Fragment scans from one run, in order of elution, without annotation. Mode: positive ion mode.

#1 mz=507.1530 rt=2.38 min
133.066:2 158.997:2 182.073:2 215.031:12 219.017:3 229.048:4 237.029:3 247.057:100 265.068:61 287.080:2 298.047:2 305.092:3 331.070:23

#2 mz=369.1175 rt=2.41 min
80.007:3 81.070:3 85.029:6 97.029:3 99.045:3 103.055:4 109.102:4 121.065:4 121.095:3 131.049:4 149.060:13 159.044:38 171.138:9 175.039:13 177.055:16 179.070:5 189.055:21 191.070:100 195.065:9 205.050:8 207.065:65 209.081:10 263.720:3 351.109:5 369.115:79

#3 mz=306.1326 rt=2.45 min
87.045:16 150.027:1 160.075:2 162.167:1 178.086:2 188.070:10 189.079:2 189.892:1 190.086:2 196.941:1 205.018:1 205.074:3 206.081:2 215.031:10 219.063:2 220.097:39 229.047:5 229.110:1 244.133:4 247.057:75 265.068:51 274.107:1 275.115:7 276.087:3 276.121:2 277.894:2 291.110:3 306.133:100

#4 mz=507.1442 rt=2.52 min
98.976:2 158.996:3 177.007:2 201.006:4 213.006:2 215.032:12 219.017:10 227.022:5 229.047:3 237.027:6 239.022:2 247.057:100 249.007:2 251.022:2 263.022:5 265.068:47 281.033:7 289.022:7 299.043:3 303.038:18 305.033:7 317.054:2 323.044:13 339.037:8 341.054:5 371.065:3 443.085:7 461.096:15

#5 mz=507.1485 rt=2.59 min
215.031:14 229.047:5 247.057:100 265.068:46

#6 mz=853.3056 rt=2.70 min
141.976:3 165.120:2 206.801:3 215.032:14 233.042:4 238.280:3 247.057:5 282.185:3 371.165:5 427.121:100 432.114:3 449.178:62 591.190:4

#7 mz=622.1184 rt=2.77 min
177.054:16 185.961:6 191.070:16 195.065:10 209.081:100 209.960:6 215.971:6 233.982:6 234.989:5 235.976:9 263.972:17 266.995:4 275.992:43 277.000:36 304.004:4 307.997:44 311.993:6 322.013:7 334.013:4 337.023:4 340.022:6 378.024:13 392.019:4 396.035:18 410.029:55 442.055:7 503.086:7 622.118:9

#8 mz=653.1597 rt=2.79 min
158.996:33 177.007:10 185.012:16 201.007:7 219.017:50 237.028:21 243.017:7 245.033:9 251.023:7 261.028:79 265.039:10 279.038:100 283.049:10 321.049:67 345.051:10 363.058:19 385.081:24 411.199:92 427.090:8 437.074:7 445.102:11 451.092:9 469.102:35 479.086:12 487.110:18 511.113:18 571.131:10 607.155:84

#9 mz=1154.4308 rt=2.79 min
75.098:1 84.068:1 85.029:3 101.894:2 104.090:1 127.039:2 145.050:3 149.060:6 177.055:17 191.070:27 195.065:15 209.081:100 227.092:2 318.907:2 406.321:2 432.785:2 754.079:2 754.334:2 774.699:2 1059.648:2

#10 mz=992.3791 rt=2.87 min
135.044:1 149.060:5 177.054:18 191.070:14 195.065:11 209.081:100 227.091:4

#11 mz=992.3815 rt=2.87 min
85.029:1 149.060:6 177.054:19 191.070:14 195.065:11 209.081:100 227.091:3 515.173:1

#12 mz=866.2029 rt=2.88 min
177.055:14 191.070:28 195.065:9 209.081:92 235.977:11 248.984:4 263.971:31 266.995:10 268.003:7 275.992:12 280.002:7 281.010:5 281.983:5 289.987:4 294.001:15 298.013:11 304.003:10 307.997:78 312.029:12 321.004:8 322.013:21 334.013:6 340.023:15 358.034:8 392.018:6 410.029:100 442.055:13 520.088:26

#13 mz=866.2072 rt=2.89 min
149.060:6 177.054:15 185.961:6 191.070:31 195.066:12 209.081:99 233.981:7 235.977:11 263.971:34 266.996:12 275.993:9 281.011:6 294.001:13 294.991:5 298.014:11 304.003:6 307.998:70 312.030:12 321.007:9 322.013:23 334.015:6 340.024:15 351.016:5 392.020:7 410.029:100 442.057:12 460.064:6 520.089:29

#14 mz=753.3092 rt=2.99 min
88.962:1 132.122:2 347.121:3 365.121:100 366.124:49 367.127:44 409.182:5 429.136:2 559.167:2 621.848:2 641.845:2 725.987:2

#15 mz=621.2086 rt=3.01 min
185.042:1 186.968:1 189.052:7 205.048:3 207.867:1 208.028:1 209.081:1 230.055:1 232.072:1 261.073:1 291.084:1 313.071:1 350.040:1 353.121:1 401.177:1 426.125:1 429.150:8 441.237:1 443.252:1 458.154:1 459.098:1 459.162:12 591.204:22 621.215:100

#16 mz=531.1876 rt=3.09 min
81.071:3 85.029:4 95.086:2 97.029:3 107.086:2 127.039:2 137.132:2 163.040:2 170.109:2 175.148:10 177.164:5 185.132:7 187.111:2 191.164:2 193.158:3 201.037:16 201.127:15 203.053:10 213.106:3 213.127:63 231.138:70 232.146:64 325.133:2 347.095:3 355.173:100 369.150:6 377.069:3 379.084:2

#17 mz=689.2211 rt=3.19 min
85.029:9 93.071:3 97.029:2 107.086:3 127.039:5 135.117:3 136.121:2 141.018:7 145.049:8 146.053:4 163.061:2 205.047:47 218.057:2 249.074:2 265.111:4 279.083:6 297.100:3 325.119:4 326.122:4 327.161:3 387.181:13 391.122:2 415.136:8 429.151:9 451.143:100 495.197:5 625.175:38 657.202:17

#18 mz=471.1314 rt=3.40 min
81.071:4 85.029:14 95.086:3 129.055:4 163.039:49 185.132:2 195.066:5 197.021:22 228.040:3 229.047:100 235.043:4 247.057:48 250.082:3 259.167:3 261.183:3 277.178:21 291.196:7 295.188:6 309.170:4 325.092:3 389.062:12 421.091:17 425.122:3 430.143:3 435.201:6 439.100:6 453.115:16 453.211:6

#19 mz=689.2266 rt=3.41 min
265.109:8 297.099:5 327.160:4 387.181:15 391.122:4 395.118:1 419.117:2 423.111:1 450.134:3 451.143:100 625.172:2 689.226:79

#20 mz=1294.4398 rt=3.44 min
85.029:5 97.029:3 111.044:2 129.055:2 135.044:3 145.028:3 163.039:100 164.042:2 181.049:3 237.091:2 255.101:7 265.086:5 269.081:2 272.068:1 273.112:2 283.096:24 286.084:1 287.090:2 299.092:2 301.107:38 307.082:2 309.097:4 319.117:87 325.091:23 337.128:7 465.177:5 481.149:3 643.199:1

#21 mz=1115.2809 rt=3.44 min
85.029:1 97.029:3 121.029:16 145.028:1 163.039:33 181.049:1 269.044:3 287.054:2 289.070:4 313.070:2 315.050:16 325.092:9 437.086:1 438.089:1 451.102:32 467.098:2 468.102:2 469.112:100 627.129:1 645.144:7

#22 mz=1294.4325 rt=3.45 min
85.029:5 97.029:3 117.034:1 127.039:2 129.054:2 135.044:2 145.029:3 163.039:100 181.049:3 255.102:4 265.086:3 269.081:3 283.096:20 287.093:2 299.090:2 301.107:35 307.081:4 309.096:4 319.117:74 325.092:21 337.127:6 429.156:2 465.178:4 508.382:1 593.082:1 606.668:2

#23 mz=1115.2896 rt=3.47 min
79.945:2 80.896:2 85.029:2 97.029:4 121.029:20 145.028:2 163.039:53 269.045:3 271.323:2 287.055:3 289.071:5 313.072:3 314.041:2 315.049:16 325.092:12 433.090:3 437.083:3 451.103:39 467.094:2 468.101:2 469.113:100 470.116:2 609.122:11 627.134:18 645.146:20 874.338:2 1033.454:2 1057.073:2

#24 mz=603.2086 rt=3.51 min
85.029:3 109.029:2 163.076:4 177.055:2 185.042:8 195.065:11 201.038:3 203.053:8 217.047:10 259.097:2 260.100:3 289.069:3 309.095:4 319.082:4 361.089:46 363.088:2 365.107:5 379.100:24 395.205:3 423.235:32 425.128:3 425.250:100 427.258:4 440.143:7 441.154:14 441.246:13 571.147:2 572.188:2

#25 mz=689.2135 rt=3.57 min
95.086:1 162.022:1 163.076:2 177.055:2 209.081:2 243.049:1 245.063:2 265.109:5 287.038:3 289.053:11 297.100:3 327.162:2 387.182:11 391.123:2 419.119:2 423.235:52 425.250:36 440.234:2 441.245:14 451.143:100 465.246:3 509.234:8 513.265:3 527.246:3 603.297:3 625.175:43 645.310:15 657.200:26

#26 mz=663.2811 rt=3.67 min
151.000:4 155.031:2 181.011:4 199.021:5 215.016:2 217.033:3 233.027:1 235.043:2 243.172:2 245.188:5 247.042:5 249.058:7 261.182:4 401.194:2 403.208:9 419.202:3 421.220:2 437.214:11 439.230:35 451.231:3 453.246:3 455.226:5 469.240:10 613.244:2 627.261:2 631.260:2 645.271:7 663.282:100

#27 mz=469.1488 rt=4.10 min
95.086:1 107.086:1 109.101:1 119.086:2 175.149:1 187.148:2 191.070:3 197.021:14 198.029:6 199.037:9 202.060:2 203.068:2 213.053:1 214.024:3 229.047:49 230.055:2 231.063:21 244.071:2 373.068:12 377.100:4 391.117:1 405.094:12 409.126:2 419.116:4 423.235:2 437.121:100 451.139:2 469.155:6

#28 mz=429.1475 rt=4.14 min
119.086:3 131.049:3 159.044:29 161.060:5 175.039:9 189.055:14 190.062:32 191.070:100 205.049:4 207.065:4 217.047:15 221.080:8 249.072:5 263.069:2 277.086:4 287.071:2 295.095:2 305.080:4 319.096:4 323.091:3 333.076:4 337.106:6 347.091:6 351.086:2 365.102:14 379.123:3 397.128:11 411.105:9

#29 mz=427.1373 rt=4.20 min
131.049:4 159.044:29 161.059:4 175.039:11 189.055:15 190.062:33 191.070:100 205.050:5 207.064:6 217.047:18 221.080:7 249.071:5 263.071:3 277.087:3 291.066:3 295.097:5 296.104:3 305.082:3 323.092:3 337.108:6 347.091:4 352.093:12 365.102:11 366.108:4 369.095:5 379.080:3 397.133:7 411.106:16

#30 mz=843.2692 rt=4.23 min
189.056:4 191.071:14 197.021:8 198.028:7 217.047:22 229.047:57 231.063:9 249.074:10 267.084:5 312.158:4 373.069:15 377.099:5 391.101:8 405.095:15 409.110:10 429.136:100 437.121:24 469.733:4 567.144:10 589.186:5 591.201:11 619.201:29 635.195:47 793.225:5 811.096:6 811.240:88 825.257:22 843.263:32

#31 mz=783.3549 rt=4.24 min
191.071:3 197.021:15 198.029:17 199.037:9 201.052:2 202.061:2 203.069:2 213.054:2 229.047:100 230.056:4 231.063:24 231.084:2 247.059:3 276.076:2 345.073:6 351.214:36 373.068:23 377.098:13 381.131:2 387.085:2 391.116:1 405.094:31 409.130:4 419.111:2 423.105:25 437.120:96 455.131:93 509.413:1

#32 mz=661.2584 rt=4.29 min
79.978:1 112.850:1 121.028:1 123.921:1 163.075:2 199.036:2 228.041:2 405.094:2 431.174:5 435.105:3 443.174:2 445.188:1 457.148:3 471.168:2 472.174:14 531.224:4 556.199:4 559.219:38 579.129:4 587.215:7 590.239:2 611.147:6 618.232:8 619.240:100 629.156:6 643.172:1 661.251:53

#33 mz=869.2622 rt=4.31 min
83.119:1 107.075:1 191.070:4 197.021:22 198.029:11 199.036:9 201.054:1 229.047:100 230.055:3 231.062:19 247.058:2 267.157:1 307.095:2 332.179:2 345.073:2 349.105:2 373.068:41 377.099:8 381.134:2 405.094:73 409.123:2 423.106:9 437.120:97 455.131:65 737.409:1

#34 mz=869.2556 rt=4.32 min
106.004:2 117.072:2 129.146:2 191.070:4 193.882:3 197.021:21 198.029:10 199.037:7 229.047:100 230.053:3 231.063:20 247.058:2 276.074:2 345.074:5 373.067:27 377.098:9 397.132:3 405.094:44 409.125:5 419.112:2 423.105:15 437.120:78 455.131:57 544.573:2

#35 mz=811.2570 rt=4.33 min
119.086:2 159.044:19 175.041:2 189.054:17 190.063:4 191.070:100 229.047:2 271.060:2 365.101:16 397.076:3 397.128:52 470.877:2 573.441:2 733.253:2

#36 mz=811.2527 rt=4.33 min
159.044:18 189.054:18 190.062:3 191.070:100 241.143:2 365.102:18 397.075:3 397.127:51 552.743:2

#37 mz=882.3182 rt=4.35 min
159.044:7 175.039:2 189.055:16 190.062:4 191.070:79 207.065:2 305.079:1 337.107:1 365.102:23 397.128:100 415.138:71

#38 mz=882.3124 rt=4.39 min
159.044:7 175.039:1 189.055:16 190.063:3 191.070:86 207.064:2 333.076:1 337.106:1 347.091:2 365.056:1 365.102:21 397.128:100 415.139:68

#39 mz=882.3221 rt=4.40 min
159.044:9 175.039:1 189.055:16 190.062:4 191.070:80 207.065:2 337.107:2 365.102:22 397.128:100 415.138:70

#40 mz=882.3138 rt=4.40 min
159.044:7 175.039:1 189.055:16 190.062:4 191.070:88 207.065:2 305.080:1 337.109:1 347.092:1 365.102:23 397.128:100 415.139:73

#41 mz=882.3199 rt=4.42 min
159.044:7 175.039:1 189.055:15 190.062:3 191.070:75 207.065:1 365.102:20 397.128:100 415.139:65

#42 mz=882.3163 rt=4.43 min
159.044:7 175.039:2 189.054:13 190.062:3 191.070:70 207.065:1 337.106:1 365.102:19 397.128:100 415.138:70 473.290:2

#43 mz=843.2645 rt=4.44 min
154.140:1 191.070:3 197.020:9 198.029:4 199.036:2 217.047:6 229.047:52 231.063:9 249.074:3 345.073:2 373.069:13 377.100:2 405.094:18 429.136:100 437.120:45 437.180:2 462.753:1 619.199:2 771.513:1 825.252:3

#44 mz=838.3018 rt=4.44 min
76.909:2 159.044:11 174.153:2 175.040:4 177.055:6 189.054:19 190.063:8 191.070:84 207.065:6 347.095:3 365.101:20 397.128:100

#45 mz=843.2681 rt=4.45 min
97.065:2 197.021:9 198.029:5 199.037:5 217.047:7 229.047:62 231.063:10 249.073:3 267.083:2 286.179:2 301.069:3 373.068:14 376.193:2 377.101:4 405.095:20 409.132:2 429.136:100 437.120:47 575.547:2 641.831:2

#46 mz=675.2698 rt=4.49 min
193.087:1 229.048:1 245.079:2 375.085:1 469.151:1 483.168:1 485.181:1 495.167:2 496.175:1 497.182:15 498.197:1 511.197:2 528.169:1 555.184:4 556.196:2 557.203:4 573.212:1 611.141:1 612.070:1 616.216:2 625.165:1 629.212:1 643.252:9 644.248:11 645.232:2 657.257:11 660.239:5 675.265:100

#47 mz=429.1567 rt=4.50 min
131.049:3 147.044:2 159.044:24 161.060:5 175.039:11 189.055:22 190.062:30 191.070:100 193.049:2 205.050:3 207.065:12 217.047:8 221.080:7 249.071:4 263.071:2 277.086:3 287.070:2 305.080:4 309.112:2 319.060:2 319.096:5 333.074:4 337.108:5 347.090:6 351.086:3 365.102:20 379.121:3 397.128:24

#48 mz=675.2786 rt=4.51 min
76.945:9 135.044:11 197.022:10 199.037:11 217.085:9 229.048:20 245.079:25 331.095:10 375.086:9 421.129:9 483.165:17 495.170:12 497.181:100 507.147:13 511.202:18 539.187:11 542.184:13 555.193:27 556.197:19 557.207:24 616.217:11 625.173:21 643.175:58 643.251:42 644.248:87 645.240:13 657.259:67 660.244:36

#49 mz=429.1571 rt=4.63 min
131.049:3 147.044:4 159.044:22 161.060:22 165.091:8 175.039:16 189.055:47 190.062:93 191.070:73 193.086:16 207.065:12 217.047:4 221.081:100 249.093:5 277.086:9 287.070:6 291.102:3 305.080:10 309.112:5 315.065:4 319.096:10 333.076:5 337.107:13 347.091:20 351.123:5 365.102:34 379.118:11 397.128:19

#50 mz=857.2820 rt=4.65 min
120.003:4 191.071:8 203.051:4 213.051:8 217.047:5 217.084:15 227.284:4 229.048:10 245.078:100 259.193:4 391.117:7 397.127:5 423.143:8 429.137:67 451.136:67 591.204:10 619.203:21 751.891:5 825.250:7 832.388:4 857.278:5

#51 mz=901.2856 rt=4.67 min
197.021:16 198.029:12 199.036:9 202.061:2 213.053:1 229.047:100 230.056:2 231.063:21 244.071:1 245.079:3 247.057:2 261.074:2 276.076:2 345.073:2 373.068:19 377.098:8 381.131:1 387.084:2 391.113:6 395.148:4 405.094:24 409.125:4 419.108:6 423.098:10 437.120:79 451.136:21 455.131:67 469.147:15

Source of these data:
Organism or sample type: Stachytarpheta cayennensis
Acquired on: Q Exactive
Preparation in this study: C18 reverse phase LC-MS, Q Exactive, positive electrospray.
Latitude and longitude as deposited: 21.62 N, 158.02 W
Extract: methanol-water (4:1)
Material: plant
Method: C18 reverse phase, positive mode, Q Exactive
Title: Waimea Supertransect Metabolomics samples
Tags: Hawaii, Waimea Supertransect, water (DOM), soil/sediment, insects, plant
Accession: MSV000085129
